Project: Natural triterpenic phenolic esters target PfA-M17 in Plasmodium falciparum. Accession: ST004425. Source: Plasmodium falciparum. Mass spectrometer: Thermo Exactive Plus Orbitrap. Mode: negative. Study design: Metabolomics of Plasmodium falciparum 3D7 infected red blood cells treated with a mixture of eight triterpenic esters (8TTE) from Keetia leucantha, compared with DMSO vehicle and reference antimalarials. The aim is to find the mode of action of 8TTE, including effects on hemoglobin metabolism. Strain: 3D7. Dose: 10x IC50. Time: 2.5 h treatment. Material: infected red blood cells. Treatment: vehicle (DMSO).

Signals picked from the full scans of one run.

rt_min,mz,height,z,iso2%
17.55,304.175,5.0e5,-,-
17.55,540.363,4.7e5,1,-
17.55,485.321,4.7e5,1,-
17.55,466.326,4.4e5,1,-
17.55,467.311,3.9e5,1,38
17.56,314.196,2.0e6,1,-
17.56,331.171,6.6e5,-,-
17.56,511.337,6.2e5,1,-
17.57,525.352,8.2e5,1,-
17.57,454.326,5.8e5,1,-
17.58,527.404,3.6e6,1,6
17.58,459.306,2.5e6,1,4
17.58,292.175,3.3e6,1,-
17.58,284.185,3.2e6,1,-
17.58,439.280,2.0e6,1,-
17.58,471.342,7.7e5,1,-
17.58,543.399,7.4e5,1,-
17.58,302.159,7.3e5,-,-
17.58,452.312,6.5e5,-,-
17.59,306.191,2.1e6,1,-
17.59,457.326,1.9e6,1,-
17.59,522.353,5.5e5,1,-
17.62,439.316,3.4e6,1,3
17.63,258.170,9.7e5,1,-
17.63,300.180,7.4e5,1,-
17.63,423.285,6.2e5,1,-
17.63,310.237,4.7e5,1,-
17.64,510.389,1.2e6,1,6
17.65,471.305,2.7e6,1,-
17.65,545.415,6.0e5,1,-
17.66,300.217,1.1e6,1,-
17.66,453.441,3.9e5,1,-
17.67,507.342,1.8e6,1,4
17.67,296.258,5.2e5,1,-
17.67,280.131,4.2e5,-,-
17.67,294.242,4.2e5,1,-
17.69,353.279,2.2e6,1,-
17.70,368.243,5.9e5,1,-
17.70,262.180,5.1e5,1,-
17.72,469.363,6.1e5,1,-
17.72,485.285,5.5e5,1,-
17.72,501.316,4.3e5,1,-
17.72,460.290,4.2e5,1,-
17.72,626.436,4.1e5,1,-
17.72,360.201,3.9e5,1,-
17.73,308.126,2.9e6,1,34
17.73,332.170,1.6e6,1,-
17.73,271.154,8.6e5,1,-
17.73,253.155,7.7e5,1,-
17.73,358.258,6.5e5,1,-
17.73,324.180,6.2e5,1,-
17.73,502.348,5.6e5,1,-
17.73,446.238,4.6e5,1,-
17.74,264.159,1.0e6,1,-
17.74,432.258,8.1e5,1,-
17.75,537.352,7.6e5,1,-
17.75,444.295,5.0e5,1,-
17.76,400.232,1.5e6,1,-
17.77,408.274,9.0e5,1,-
17.77,340.248,7.7e5,1,-
17.77,515.295,5.3e5,1,-
17.78,356.243,1.4e6,1,-
17.78,411.321,8.8e5,1,-
17.78,339.300,5.3e5,1,-
17.78,395.290,4.9e5,1,-
17.78,374.253,4.7e5,1,-
17.79,356.279,3.9e5,1,-
17.80,254.139,2.2e6,1,-
17.80,282.206,1.6e6,1,-
17.80,360.238,1.3e6,1,-
17.81,283.238,5.5e5,-,-
17.83,282.243,1.4e6,1,-
17.83,268.154,1.1e6,1,-
17.83,459.306,8.7e5,1,-
17.84,320.206,5.9e5,1,-
17.86,573.409,1.8e6,1,6
17.86,284.186,1.6e6,-,-
17.86,584.498,7.2e5,1,-
17.87,533.415,2.0e6,1,-
17.87,547.430,9.4e5,1,-
17.87,406.277,5.9e5,1,-
17.88,601.513,1.1e6,1,9
17.88,581.451,6.6e5,1,-
17.88,362.270,6.3e5,-,-
17.88,545.415,5.2e5,1,-
17.88,530.404,5.2e5,1,-
17.88,459.378,4.8e5,-,-
17.88,558.446,4.3e5,-,-
17.89,353.279,1.8e6,1,-
17.89,301.212,1.1e6,1,-
17.89,483.305,5.8e5,1,-
17.90,557.414,2.5e6,1,6
17.90,289.164,1.4e6,1,22
17.91,270.206,1.3e6,1,-
17.91,270.133,1.3e6,1,-
17.91,344.206,8.9e5,1,-
17.91,510.425,4.6e5,1,-
17.91,509.430,4.0e5,-,-
17.92,529.420,1.7e6,1,-
17.92,585.518,1.6e6,1,-
17.92,599.461,4.5e5,-,-
17.93,389.286,8.3e5,-,-
17.93,285.253,8.3e5,-,-
17.93,583.466,7.6e5,1,-
17.93,555.435,7.6e5,1,-
17.93,526.456,7.1e5,1,-
17.93,516.424,4.6e5,-,-
17.93,443.383,3.6e6,1,-
17.93,511.409,2.4e6,1,-
17.93,260.149,2.0e6,1,-
17.93,289.211,1.9e6,1,-
17.93,514.456,1.9e6,1,-
17.93,531.435,1.9e6,1,-
17.93,514.409,1.9e6,1,-
17.93,390.282,1.6e6,1,-
17.93,366.261,1.4e6,1,-
17.93,568.503,1.1e6,1,-
17.93,344.243,8.4e5,-,-
17.93,591.505,8.3e5,1,-
17.93,460.362,7.7e5,1,-
17.93,320.234,7.6e5,-,-
17.93,499.410,7.5e5,1,-
17.93,326.232,7.0e5,1,-
17.93,458.347,6.9e5,1,-
17.93,524.404,6.9e5,1,-
17.93,582.482,5.1e5,1,-
17.93,545.451,4.1e5,1,-
17.93,555.471,4.1e5,-,-
17.93,585.482,3.9e5,-,-
17.93,598.477,3.9e5,-,-
17.94,542.451,3.0e6,1,5
17.94,527.404,2.9e6,1,5
17.94,543.435,2.5e6,1,-
17.94,285.257,1.4e6,-,-
17.94,653.555,1.3e6,1,-
17.94,344.279,1.1e6,-,-
17.94,528.435,8.8e5,1,-
17.94,304.175,8.1e5,-,-
17.94,499.446,7.1e5,-,-
17.94,610.549,5.9e5,1,-
17.94,302.159,5.1e5,-,-
17.94,252.196,4.8e5,-,-
17.94,380.246,4.5e5,-,-
17.94,457.363,4.1e5,-,-
17.94,444.367,3.9e5,-,-
17.95,498.434,1.3e6,1,-
17.95,543.399,5.5e5,1,-
17.95,482.203,4.7e5,-,-
17.95,587.461,4.3e5,-,-
17.96,485.357,1.4e6,1,-
17.96,278.152,4.5e5,-,-
17.97,317.206,4.2e6,1,-
17.97,553.456,3.6e6,1,6
17.97,257.186,1.9e6,1,-
17.97,508.409,1.8e6,1,-
17.97,466.326,1.2e6,1,-
17.97,456.295,4.0e5,-,-
17.98,497.430,4.1e6,-,-
17.98,318.190,1.2e6,1,-
17.98,501.316,5.8e5,1,-
17.98,447.296,5.2e5,-,-
17.98,458.310,4.8e5,-,-
17.98,291.179,4.3e5,-,-
17.98,455.347,3.9e5,-,-
17.99,471.342,3.6e6,1,-
17.99,328.211,3.3e6,1,-
17.99,385.305,3.0e6,1,-
17.99,511.336,2.0e6,1,-
17.99,282.170,1.9e6,1,-
17.99,541.383,9.5e5,1,-
17.99,511.373,8.0e5,-,-
17.99,439.279,4.8e5,-,-
17.99,442.279,4.6e5,-,-
17.99,458.274,4.1e5,-,-
18.00,485.285,2.6e6,1,-
18.00,388.269,4.4e5,-,-
18.01,255.123,2.4e6,1,-
18.01,264.136,1.2e6,1,34
18.01,522.352,9.9e5,1,-
18.01,356.243,9.3e5,1,-
18.01,489.316,6.8e5,1,-
18.01,515.295,5.7e5,1,-
18.01,275.185,5.3e5,-,-
18.01,487.300,4.9e5,1,-
18.02,541.347,2.9e6,1,-
18.02,274.165,1.5e6,-,-
18.02,457.326,1.3e6,1,-
18.02,597.409,7.1e5,1,-
18.02,387.285,4.8e5,-,-
18.02,523.372,3.9e5,-,-
18.03,565.456,2.6e6,1,6
18.03,313.212,1.2e6,1,-
18.03,527.368,7.0e5,1,-
18.03,300.217,7.0e5,1,-
18.03,452.311,5.8e5,1,-
18.03,331.222,4.5e5,-,-
18.04,368.242,7.0e5,1,-
18.05,301.175,5.4e5,-,-
18.05,314.269,4.4e5,-,-
18.05,316.167,4.1e5,-,-
